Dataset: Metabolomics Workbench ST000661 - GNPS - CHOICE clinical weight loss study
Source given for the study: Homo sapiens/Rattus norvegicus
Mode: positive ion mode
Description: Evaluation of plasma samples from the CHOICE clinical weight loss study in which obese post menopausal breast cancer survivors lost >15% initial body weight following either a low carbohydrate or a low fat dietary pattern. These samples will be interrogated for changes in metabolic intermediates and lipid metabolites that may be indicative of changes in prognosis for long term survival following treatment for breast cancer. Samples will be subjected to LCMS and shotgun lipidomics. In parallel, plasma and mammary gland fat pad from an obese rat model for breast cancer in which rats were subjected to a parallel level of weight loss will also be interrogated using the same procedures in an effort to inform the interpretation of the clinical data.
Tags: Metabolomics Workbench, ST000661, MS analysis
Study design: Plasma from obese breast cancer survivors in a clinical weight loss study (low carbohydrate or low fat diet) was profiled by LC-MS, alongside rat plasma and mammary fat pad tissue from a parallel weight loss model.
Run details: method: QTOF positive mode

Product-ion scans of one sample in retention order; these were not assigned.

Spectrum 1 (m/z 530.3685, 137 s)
104.1072	4
148.8882	2
161.0190	2
232.9826	17
250.9915	1
341.3040	5
347.3097	2
389.3065	1
427.2728	5
471.3022	40
489.2222	62
507.2304	2
530.3762	100

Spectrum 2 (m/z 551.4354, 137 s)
146.9815	3
184.0741	20
185.0753	3
232.9875	2
234.9784	2
235.0001	2
236.9709	3
295.1939	100
295.2201	4
297.2072	3
313.2044	14
341.3033	12
357.2787	3
429.2115	6
487.2796	42
491.2297	24
491.2696	7
506.3609	10
507.3632	5
533.3006	3
549.6807	3
551.4340	74

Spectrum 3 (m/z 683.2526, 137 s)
104.1066	3
232.9824	5
324.9063	19
427.0102	100
445.0202	7
554.3326	4
554.8364	13
647.2863	3
681.0725	3
683.2488	93

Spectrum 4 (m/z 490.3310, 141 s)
95.0912	1
195.0384	1
275.2737	1
318.3135	11
318.3375	3
336.3283	10
371.2411	10
371.2734	1
416.2905	2
472.3174	7
472.3348	3
490.3299	100

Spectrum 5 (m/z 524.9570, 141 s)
86.0982	6
104.1078	22
125.0000	10
166.0616	3
184.0733	100
258.1077	3
341.3061	6
447.2858	3
506.3600	45
507.3635	5
522.7144	4

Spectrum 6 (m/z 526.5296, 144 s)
86.0979	5
104.1078	27
105.1109	11
106.1132	2
125.0000	7
184.0731	100
185.0762	45
186.0773	32
341.3037	3
343.3116	5
449.2926	3
506.3601	3
508.3666	62
524.7134	8

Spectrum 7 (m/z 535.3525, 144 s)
86.0962	1
104.1086	8
125.0005	2
174.9745	1
184.0753	5
185.0756	1
186.0739	2
195.0372	1
226.9643	1
240.0961	2
330.0266	2
341.3043	3
356.2051	3
398.0540	2
490.3130	14
496.8122	1
505.8293	1
506.3568	16
506.3846	1
526.3539	7
533.6459	2
535.3575	100

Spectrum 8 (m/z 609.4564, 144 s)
71.0754	1
86.0983	18
87.1168	1
104.1076	1
125.0012	1
184.0734	12
185.0766	1
198.0820	1
198.0935	1
327.2084	1
341.3025	1
397.2129	1
415.2094	11
446.2415	2
468.3703	2
468.3873	3
525.3638	1
538.3880	8
609.4581	100

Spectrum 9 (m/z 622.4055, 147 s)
86.0985	1
104.1080	9
125.0001	1
162.9463	3
184.0729	37
236.9834	1
323.2260	2
447.2167	5
459.2187	6
503.2431	5
506.2918	12
562.3180	15
563.3081	4
620.3697	1
620.4289	1
620.4656	1
622.4048	100

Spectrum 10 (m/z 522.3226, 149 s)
104.1088	9
136.9298	5
184.0734	15
192.9576	3
238.9944	1
239.9976	2
323.2236	4
341.3163	3
358.6685	4
367.6649	2
403.1848	7
421.2006	2
447.2917	2
459.2162	37
461.2263	8
477.2251	21
491.7961	20
500.7964	19
502.2528	2
506.3594	12
520.2618	3
522.3210	100

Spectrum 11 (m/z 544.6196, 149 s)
59.0743	3
104.1084	20
146.9813	4
184.0676	17
217.0170	10
232.9923	21
245.1360	30
268.1596	6
339.2921	39
355.3184	20
459.3693	31
471.2855	8
485.2579	86
485.2898	100
500.3483	13
509.3856	57
509.4064	20
514.8113	4

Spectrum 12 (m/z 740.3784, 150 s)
487.2781	23
546.3514	100
557.3769	5
653.3199	4
681.3700	4
740.3880	22

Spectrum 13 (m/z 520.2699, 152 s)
136.9343	4
147.0235	5
161.9709	9
192.9607	3
195.0341	15
241.0579	2
323.2253	3
377.0888	17
403.1896	6
433.1482	12
459.2190	74
464.2524	5
477.2301	17
479.2077	19
489.7487	6
503.2307	11
503.2462	2
503.2588	2
520.2697	100

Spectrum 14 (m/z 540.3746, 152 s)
59.0632	29
89.0632	28
133.0867	19
177.1082	14
285.2769	5
341.3037	15
372.2234	10
372.2425	21
480.1979	18
482.3053	6
482.3295	93
496.3970	6
522.1965	19
523.4214	100
523.4496	12

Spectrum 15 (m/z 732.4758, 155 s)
96.0411	1
96.0504	1
184.0713	2
367.2085	2
525.2073	2
538.3901	8
538.3996	2
581.2484	8
591.4183	5
637.3111	8
645.4172	1
659.2801	7
660.2856	5
660.3100	1
672.3827	4
702.2849	5
702.3288	3
714.4743	7
714.5035	3
732.4740	100

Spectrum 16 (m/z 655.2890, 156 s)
337.0233	4
338.0255	2
393.0856	4
394.0894	3
470.1200	2
525.1803	6
526.1837	14
581.2433	14
582.2463	46
637.3065	7
638.3085	100

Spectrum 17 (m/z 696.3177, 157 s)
59.0636	100
60.0668	9
60.0837	7
525.1764	7
581.2404	36
582.2446	6
637.3035	92
638.3077	19
694.1650	10

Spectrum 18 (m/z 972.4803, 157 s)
525.1795	4
581.2425	19
637.3047	100
654.3317	29
972.4845	16

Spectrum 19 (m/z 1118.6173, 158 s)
341.3030	8
393.0849	3
421.2771	2
464.3122	10
482.3244	79
525.1773	11
581.2421	32
582.2452	2
637.3043	51
638.3164	3
659.2875	2
974.4240	3
974.4484	3
974.9299	18
974.9709	6
976.9223	2
977.4618	2
1074.5079	2
1100.7122	2
1110.0695	9
1118.6201	100

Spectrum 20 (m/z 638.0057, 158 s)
147.1158	2
337.0228	20
393.0848	14
469.1177	11
525.1781	38
526.1814	6
581.2418	100
582.2449	19

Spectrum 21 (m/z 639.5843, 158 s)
337.0226	6
338.0266	7
339.0278	5
393.0854	4
394.0886	7
395.0917	6
470.1195	4
471.1216	5
525.1794	2
526.1824	15
527.1852	30
582.2455	28
583.2485	100
637.2877	3

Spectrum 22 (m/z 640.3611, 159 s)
337.0205	3
338.0255	4
339.0283	6
340.0296	2
393.0874	2
394.0879	4
395.0929	6
396.0925	3
471.1220	4
472.1245	3
526.1791	5
527.1860	16
528.1868	25
582.2457	5
583.2466	35
584.2506	100

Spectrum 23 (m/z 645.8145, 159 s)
277.2116	4
337.0240	8
339.0214	13
340.0315	4
351.2480	6
393.0817	3
394.0919	3
395.0895	7
471.1148	7
525.1822	15
527.1771	8
528.1755	8
581.2434	48
581.2867	5
584.2473	33
627.4811	11
637.3038	100

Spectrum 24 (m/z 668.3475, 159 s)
184.0722	2
519.3746	2
525.1816	13
525.2307	3
581.2401	41
637.3032	76
650.3959	17
651.2910	4
668.3477	100

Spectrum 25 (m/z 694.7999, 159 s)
277.2087	3
325.0797	3
337.0187	6
469.1124	3
487.0934	7
505.3539	7
525.1809	20
579.5324	60
579.5746	5
581.2208	4
581.2479	33
637.3046	100
637.3529	3
644.4404	5
656.2852	42
659.4505	8
677.4545	8
677.4980	5
686.2834	41
694.8083	45

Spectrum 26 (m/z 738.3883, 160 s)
102.0907	11
337.0229	2
393.0871	3
525.1751	6
581.2441	33
637.3046	94
735.2712	3
738.3881	100

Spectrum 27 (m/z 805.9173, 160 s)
321.2341	4
393.0803	7
525.1651	8
525.2032	16
581.2474	68
637.2971	85
637.3365	18
656.2756	20
656.3118	6
797.4063	100
805.9215	89

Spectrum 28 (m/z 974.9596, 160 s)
525.1789	2
581.2391	24
582.2457	3
637.3050	100
638.3081	12
639.3111	9
640.3123	5
654.3319	12
659.2860	81
966.4499	4
974.9545	73

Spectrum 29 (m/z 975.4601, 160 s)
525.1800	3
581.2456	17
582.2441	7
637.3055	100
638.3087	51
639.3052	3
640.3179	2
654.3312	15
655.3351	7
659.2862	86
660.2910	37
966.9530	6
975.4604	98

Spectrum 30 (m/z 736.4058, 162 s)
83.0875	1
100.1132	11
427.0093	3
428.0166	1
536.2941	1
542.2502	1
637.3039	1
660.2955	1
676.2614	1
676.4225	1
718.4462	1
734.0674	2
736.4107	100
